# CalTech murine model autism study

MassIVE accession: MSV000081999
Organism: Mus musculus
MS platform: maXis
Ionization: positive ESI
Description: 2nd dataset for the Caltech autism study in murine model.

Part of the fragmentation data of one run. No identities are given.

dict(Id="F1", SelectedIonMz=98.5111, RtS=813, mzs=[77.0429,77.9981,78.9995,86.0051,87.0030,88.0031,96.0088], intensities=[37,113,43,71,1000,60,205])

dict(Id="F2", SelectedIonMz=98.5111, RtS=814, mzs=[76.9995,77.9975,82.9964,86.0065,87.0031,88.0051,90.0093,90.9462,95.0108,96.0089,97.0104], intensities=[40,403,34,203,1000,43,37,35,83,417,102])

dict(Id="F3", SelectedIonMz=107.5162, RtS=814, mzs=[77.0000,77.0198,77.9999,82.9917,84.0158,86.0070,90.9061,93.0187,95.0102,96.0011,97.9515,97.9858,98.1279,99.9474], intensities=[479,438,685,452,343,1000,356,370,808,493,329,329,479,370])

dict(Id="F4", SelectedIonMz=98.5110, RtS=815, mzs=[77.0003,77.9987,79.0005,81.9993,82.9954,86.0045,87.0028,88.0046,90.9464,94.1005,96.0073,97.0102], intensities=[236,148,43,38,91,76,1000,38,100,47,478,73])

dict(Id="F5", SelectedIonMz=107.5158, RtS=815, mzs=[75.0096,77.9976,81.9981,84.0123,86.0048,86.0206,87.0070,89.9272,93.0196,99.0107], intensities=[475,338,216,158,1000,230,309,130,230,230])

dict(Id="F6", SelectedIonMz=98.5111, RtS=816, mzs=[77.9991,78.9967,82.9945,87.0025,88.0027,89.9618,90.0093,96.0085,97.0090], intensities=[381,36,36,1000,69,36,39,333,147])

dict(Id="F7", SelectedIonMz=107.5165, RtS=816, mzs=[75.0095,76.9979,77.1100,79.0174,86.0052,87.0065,104.0144,105.9969], intensities=[163,301,181,247,1000,337,422,343])

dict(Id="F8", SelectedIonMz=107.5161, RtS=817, mzs=[77.0008,77.9938,80.9245,81.9987,86.0044,97.9518,97.9877,98.0257,104.0215], intensities=[640,266,180,187,1000,86,230,187,187])

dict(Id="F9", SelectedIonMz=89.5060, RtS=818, mzs=[77.9974,82.9951,86.0052,87.0033], intensities=[288,56,103,1000])

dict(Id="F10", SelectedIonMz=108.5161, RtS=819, mzs=[77.0007,77.9978,82.9958,86.0062,87.0034,95.0105,96.0081,99.9453], intensities=[55,491,107,180,1000,30,217,98])

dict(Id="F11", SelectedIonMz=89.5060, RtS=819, mzs=[76.9998,77.9981,82.9957,86.0056,87.0035], intensities=[32,239,46,73,1000])

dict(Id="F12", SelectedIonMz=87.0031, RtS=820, mzs=[75.0047,77.0001,84.0145], intensities=[480,1000,540])

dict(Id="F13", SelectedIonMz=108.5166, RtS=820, mzs=[77.0000,77.9981,82.9962,86.0057,87.0030,95.0102,96.0074,96.9981,99.9479], intensities=[69,356,116,93,1000,33,131,40,41])

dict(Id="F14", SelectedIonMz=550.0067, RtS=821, mzs=[115.9588,133.9672,159.9608,235.9735,247.9313,321.9324,342.3248,348.4223,403.3333,444.0008,452.9453,453.9613,494.9028,518.1949,518.4864,525.9939,526.4863,526.9928,527.4960,528.0053,537.0036,538.5018], intensities=[266,156,49,72,77,64,49,51,55,91,69,59,56,59,56,85,60,1000,327,76,72,65])

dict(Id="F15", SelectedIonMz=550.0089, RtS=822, mzs=[95.0102,115.9601,133.9683,166.9373,300.7964,349.6902,440.8524,453.9575,457.3694,517.9794,525.9791,526.4183,526.9452,526.9944,527.4990,527.9919,528.4976,528.9889,536.9937,538.5011,538.9660,540.4991], intensities=[67,391,190,62,42,41,45,41,52,69,53,43,84,1000,145,123,43,42,59,165,44,46])

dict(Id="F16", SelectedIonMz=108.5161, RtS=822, mzs=[76.9993,77.9983,82.9965,86.0053,87.0034,95.0081,96.0086,97.9502,99.0128,99.9471], intensities=[114,431,82,202,1000,35,210,46,35,104])

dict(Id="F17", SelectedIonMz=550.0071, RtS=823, mzs=[115.9568,133.9773,247.9373,261.7558,299.9274,344.9035,411.8715,416.7359,449.7245,458.3831,501.5416,525.9987,526.9917,527.4916,527.9889,537.4951,538.5053], intensities=[133,42,54,35,39,32,30,40,30,38,44,90,1000,223,67,37,76])

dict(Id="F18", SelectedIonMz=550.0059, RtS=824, mzs=[113.9609,115.9579,133.9675,166.9397,188.8557,231.0353,247.9254,250.9119,276.8271,308.3527,318.9215,376.4425,389.8225,391.7917,454.9458,463.8424,502.8359,525.9960,526.5043,526.9949,527.4890,539.5129], intensities=[55,480,84,50,63,45,51,66,45,46,54,46,45,45,66,59,45,51,46,1000,234,54])

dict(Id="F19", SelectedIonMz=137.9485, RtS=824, mzs=[74.9323,79.0219,90.9459,98.9721,99.9468,100.9458,101.9811,108.9600,110.9824,112.9878,114.0209,116.9747,117.9622,119.0159,120.0436,126.0421,126.9690,129.9846,132.9611,135.9801,137.9459], intensities=[51,46,228,95,1000,64,50,35,70,44,70,77,53,50,86,50,134,31,57,88,211])

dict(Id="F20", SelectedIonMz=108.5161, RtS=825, mzs=[76.9998,77.9984,81.9997,82.9951,86.0059,87.0034,90.9486,95.0109,96.0082,97.0107,98.0145,99.0109,99.9452], intensities=[73,411,48,45,101,1000,39,60,253,36,72,48,65])

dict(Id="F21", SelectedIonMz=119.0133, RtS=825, mzs=[74.9469,76.9311,89.9367,90.9000,95.9578,98.0114,99.9585,102.0908,107.0119,108.0144,112.9799,119.0121], intensities=[74,116,90,174,52,106,81,68,84,1000,200,194])

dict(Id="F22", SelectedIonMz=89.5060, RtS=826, mzs=[77.9979,82.9960,86.0062,87.0034], intensities=[276,87,58,1000])

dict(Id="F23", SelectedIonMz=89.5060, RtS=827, mzs=[77.0002,77.9980,82.9948,86.0061,87.0033], intensities=[35,284,55,39,1000])

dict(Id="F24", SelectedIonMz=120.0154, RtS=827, mzs=[78.9256,90.9049,97.0068,99.0077,99.9582,108.0152,109.0095,109.9562,111.9683,112.9775,113.9636,115.9618,117.0174], intensities=[54,54,71,199,61,1000,90,88,209,144,221,85,161])

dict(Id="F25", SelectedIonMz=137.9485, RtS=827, mzs=[81.0696,90.9479,95.9706,98.9723,99.9471,100.8495,100.9425,109.9412,115.9343,116.0251,116.9683,117.0592,117.9590,125.9278,125.9757,126.0169,126.9717,128.9882,131.9743,134.9983,135.9709,136.0509], intensities=[51,229,115,79,1000,60,159,157,55,65,51,55,122,81,69,67,272,92,85,99,65,74])

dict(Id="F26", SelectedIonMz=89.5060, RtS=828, mzs=[77.9981,82.9954,86.0048,87.0031], intensities=[334,88,77,1000])

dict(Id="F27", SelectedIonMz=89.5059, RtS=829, mzs=[77.9978,82.9963,86.0053,87.0032], intensities=[293,63,70,1000])

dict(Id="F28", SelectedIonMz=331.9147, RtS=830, mzs=[190.8734,204.8898,206.8877,214.8794,215.0739,222.9009,226.8893,229.8924,236.8786,251.9697,254.8859,263.8980,265.9003,281.9096,290.9639,291.8891,305.3523,307.9095,308.9102,309.9034,310.9064,310.9395], intensities=[240,512,140,221,143,151,159,198,151,151,229,167,159,163,143,209,167,136,461,1000,136,167])

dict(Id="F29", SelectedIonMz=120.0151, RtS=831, mzs=[96.0053,98.9463,99.0087,100.9283,108.0134,109.0079,111.9649,112.9793,113.9626,114.1308,117.0132,118.0166], intensities=[67,62,158,53,1000,85,155,91,91,82,109,103])

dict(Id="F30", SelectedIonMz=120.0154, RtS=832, mzs=[76.9971,85.0130,88.0241,89.9591,90.9029,96.9977,97.9525,99.0089,100.0016,102.0099,108.0148,109.0067,111.9665,113.9411,113.9628,114.0193,114.9744], intensities=[58,96,110,186,64,78,119,198,116,58,1000,87,256,119,308,76,55])

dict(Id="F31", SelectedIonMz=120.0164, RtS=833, mzs=[87.0036,87.9890,88.9534,97.0113,97.9510,97.9685,99.0071,102.0117,105.9447,108.0139,109.0048,110.0147,111.9676,112.9820,113.9613,114.9790,115.9416,117.0145,118.0079], intensities=[72,44,39,85,72,39,188,46,46,1000,70,55,278,42,127,66,33,99,140])

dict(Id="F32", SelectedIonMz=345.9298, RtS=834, mzs=[129.9001,204.8891,212.8833,215.8740,222.8970,231.9547,232.8810,248.9117,249.1288,250.8926,261.8998,268.9030,279.8761,281.8874,281.9136,297.8994,302.8921,304.9109,321.9421,322.9108,323.9170,344.2616], intensities=[120,148,131,206,203,131,323,144,137,313,186,168,168,155,131,155,148,309,127,1000,660,144])

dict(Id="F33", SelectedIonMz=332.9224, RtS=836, mzs=[113.0305,149.0593,151.9833,163.9061,189.8798,191.8765,197.1895,206.8829,208.8780,218.8628,231.8745,236.8783,245.8886,263.9033,264.8998,267.8944,269.2639,281.9056,307.8961,308.8985,309.9048,310.8931], intensities=[172,197,207,162,167,177,197,182,177,737,273,439,237,187,167,237,167,308,217,550,1000,247])

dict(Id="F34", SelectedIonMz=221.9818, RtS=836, mzs=[88.9869,97.9660,100.9673,116.9662,121.0989,139.9358,139.9614,140.0011,141.9577,144.9544,158.9683,159.9667,160.9632,173.0009,174.9897,175.0357,176.9815,182.9819,198.0111,198.9386,198.9713,199.9899], intensities=[86,152,108,145,108,97,152,145,1000,100,112,357,368,104,112,126,97,331,100,97,138,112])

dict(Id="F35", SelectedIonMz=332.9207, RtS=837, mzs=[172.8674,178.8710,204.8881,208.8786,208.9074,218.8691,222.8977,224.9048,234.9145,236.8772,244.9775,248.8618,259.0397,263.8971,275.9004,281.9103,289.9277,292.9064,308.8977,309.9036,310.9069,326.9152], intensities=[273,164,573,186,146,473,218,146,150,345,150,164,164,259,164,286,150,159,650,1000,164,396])

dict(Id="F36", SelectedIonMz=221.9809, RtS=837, mzs=[96.9706,98.9749,105.0696,113.9612,118.0252,129.9898,133.9443,139.9629,140.9633,141.9575,157.0094,159.9695,174.9653,174.9866,180.9217,180.9878,182.9830,187.1059,191.0586,193.0004,201.9498,202.9857], intensities=[112,85,108,382,96,93,120,375,274,1000,81,695,108,162,127,293,502,89,89,85,120,131])

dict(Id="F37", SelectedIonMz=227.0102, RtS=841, mzs=[84.9591,98.9738,113.9619,116.9639,119.9735,126.9677,127.9767,131.9719,139.9987,143.9951,144.9794,157.9899,158.0107,159.0167,160.9904,163.0062,176.0295,184.9558,185.9847,186.9514,203.9973,204.9563], intensities=[222,444,1000,182,212,192,298,278,748,333,167,601,722,162,162,237,258,187,864,207,525,187])

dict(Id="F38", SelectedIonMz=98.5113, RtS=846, mzs=[77.9965,84.0005,86.0023,87.0030,87.1190,88.0055,89.0025,90.0036,90.9467,95.0111,96.0095,97.0097], intensities=[202,53,91,1000,51,64,60,71,229,173,276,133])

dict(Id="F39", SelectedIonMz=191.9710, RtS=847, mzs=[118.9429,122.9641,125.9663,132.9536,142.9550,146.0157,148.9838,150.0136,150.9357,150.9648,151.9741,156.9669,158.0044,164.9862,168.9508,173.9597,174.9728,178.9600,179.9299,180.8868,186.8937,191.9699], intensities=[237,116,196,188,272,130,130,125,205,121,152,125,112,603,228,379,299,245,156,121,125,1000])

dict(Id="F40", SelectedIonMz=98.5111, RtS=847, mzs=[76.9986,77.9998,78.9988,82.9952,86.0047,87.0023,88.0020,90.0043,96.0076], intensities=[62,199,53,62,53,1000,131,102,286])

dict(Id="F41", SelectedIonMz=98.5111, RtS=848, mzs=[77.0008,77.9980,83.9909,86.0039,87.0023,89.0013,90.0061,95.0098,96.0080], intensities=[160,453,129,80,1000,164,84,80,519])

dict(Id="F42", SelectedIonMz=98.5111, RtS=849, mzs=[74.9523,77.0016,77.9974,82.9962,86.0030,87.0032,88.0029,88.9515,89.0008,96.0075], intensities=[68,109,420,163,77,1000,86,59,101,402])

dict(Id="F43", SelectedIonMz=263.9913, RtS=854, mzs=[97.0647,114.9508,132.9472,143.9630,145.0018,158.9656,159.9556,175.9745,178.0257,178.9832,183.9169,185.8863,191.9681,193.9829,194.9248,203.9350,204.9892,205.1329,208.9939,216.9845,221.9815,239.9521], intensities=[125,150,185,135,165,230,120,1000,135,130,125,120,250,345,125,145,155,165,125,125,595,125])

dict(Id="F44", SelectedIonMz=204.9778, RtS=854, mzs=[113.9605,120.9774,121.9687,132.9558,133.9706,140.0032,142.9529,145.0078,149.9557,158.9717,159.0033,159.9791,163.9792,175.9778,176.9838,180.9732,181.0035,182.0005,193.9892,195.9097,199.9355,204.9764], intensities=[299,125,203,212,125,253,224,158,178,867,133,187,178,303,1000,187,178,145,232,133,237,270])

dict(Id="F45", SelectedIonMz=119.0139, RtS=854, mzs=[90.9020,99.0088,108.0146,111.9637,116.9643,117.0108], intensities=[583,1000,806,611,556,834])

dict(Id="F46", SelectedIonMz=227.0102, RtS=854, mzs=[98.9752,113.9601,116.9865,121.1024,129.9696,131.9736,140.0012,141.0043,144.9830,146.9942,149.1275,157.9892,158.0122,162.0322,170.9081,176.0204,179.9798,185.0106,185.9821,186.9545,198.9958,204.0039], intensities=[372,668,457,141,136,292,181,156,256,136,171,598,648,191,146,186,151,166,1000,181,161,186])

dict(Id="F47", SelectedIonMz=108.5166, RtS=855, mzs=[77.9980,86.0077,87.0038,89.9607,89.9910,96.0089,96.9981,98.0129,99.9474], intensities=[397,121,1000,53,109,177,87,93,50])

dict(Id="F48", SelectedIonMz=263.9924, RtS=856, mzs=[98.0174,131.9471,132.9525,142.9496,149.9619,157.9641,158.9887,163.0214,174.9837,175.9743,176.9824,191.9654,193.9901,195.0021,203.9724,206.9814,208.9926,221.9839,225.9189,229.9835,241.0173,242.8846], intensities=[86,79,136,129,93,258,151,125,136,1000,168,93,122,100,287,111,179,441,143,115,86,82])

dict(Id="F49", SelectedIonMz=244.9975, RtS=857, mzs=[126.9423,127.0805,128.9500,129.9548,131.9519,132.9565,142.9531,149.9591,156.9784,157.9672,158.9707,159.9741,174.9884,175.9759,176.9833,199.0072,202.9721,203.9765,204.9842,221.9831,222.9838,226.8893], intensities=[149,158,167,181,186,228,470,386,535,302,1000,284,144,967,428,153,177,758,367,367,209,149])

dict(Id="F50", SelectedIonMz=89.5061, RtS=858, mzs=[76.9978,77.9971,82.9946,83.9924,86.0032,87.0042], intensities=[42,135,60,34,57,1000])

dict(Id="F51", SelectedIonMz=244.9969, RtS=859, mzs=[114.9472,131.9473,142.9511,155.9732,156.9805,158.9706,165.0129,172.9642,175.9772,176.9835,178.9063,192.9963,193.9863,203.9806,204.9810,205.9826,210.9612,216.0100,220.9907,221.9833,222.9885,240.9781], intensities=[196,129,133,183,408,288,133,162,712,217,179,142,488,325,583,271,162,162,192,1000,204,137])

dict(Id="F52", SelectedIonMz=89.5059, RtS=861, mzs=[77.9946,86.0051,87.0039], intensities=[163,51,1000])

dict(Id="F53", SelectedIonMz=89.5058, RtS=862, mzs=[77.9985,82.9983,86.0043,87.0025,88.0056], intensities=[395,188,104,1000,97])

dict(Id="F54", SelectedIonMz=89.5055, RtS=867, mzs=[77.4986,77.9984,87.0035,87.0333,87.1580], intensities=[136,136,1000,99,111])

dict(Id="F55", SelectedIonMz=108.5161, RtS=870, mzs=[77.9999,87.0027,96.0081,98.5105], intensities=[120,182,78,1000])

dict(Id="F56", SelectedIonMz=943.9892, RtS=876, mzs=[242.9429,265.0572,336.8446,416.8577,435.2177,442.8138,492.7953,539.2726,609.6865,695.4159,717.3204,723.9006,758.7473,785.7530,807.9784,819.2580,829.6996,834.5676,850.1356,892.7207,920.9158,943.9908], intensities=[159,98,122,122,98,135,84,154,122,93,112,89,112,107,117,107,103,140,140,107,89,1000])

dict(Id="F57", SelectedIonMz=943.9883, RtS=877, mzs=[285.2069,289.8873,360.7520,406.6641,464.7564,530.1643,546.8274,563.6876,612.7834,648.8560,676.7766,678.7210,733.2156,739.6716,749.6935,775.3112,776.4678,799.0279,811.4470,854.9074,922.3531,943.9905], intensities=[91,79,79,94,162,83,125,83,87,76,102,113,76,64,79,72,64,87,121,83,68,1000])

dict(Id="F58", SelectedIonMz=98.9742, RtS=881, mzs=[77.9983,87.0014,96.0109,98.9748], intensities=[141,182,120,1000])

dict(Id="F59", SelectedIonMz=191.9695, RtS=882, mzs=[114.9460,130.9609,130.9800,132.9560,133.9601,142.9577,144.9556,146.9734,146.9912,149.0101,150.9683,151.9391,152.9582,154.9721,164.9816,168.9748,173.9615,174.9687,175.9712,179.1166,179.9949,191.9684], intensities=[184,122,90,800,335,261,110,90,90,188,375,106,102,102,212,90,184,282,90,127,102,1000])

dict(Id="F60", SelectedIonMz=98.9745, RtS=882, mzs=[87.0504,98.9742], intensities=[70,1000])
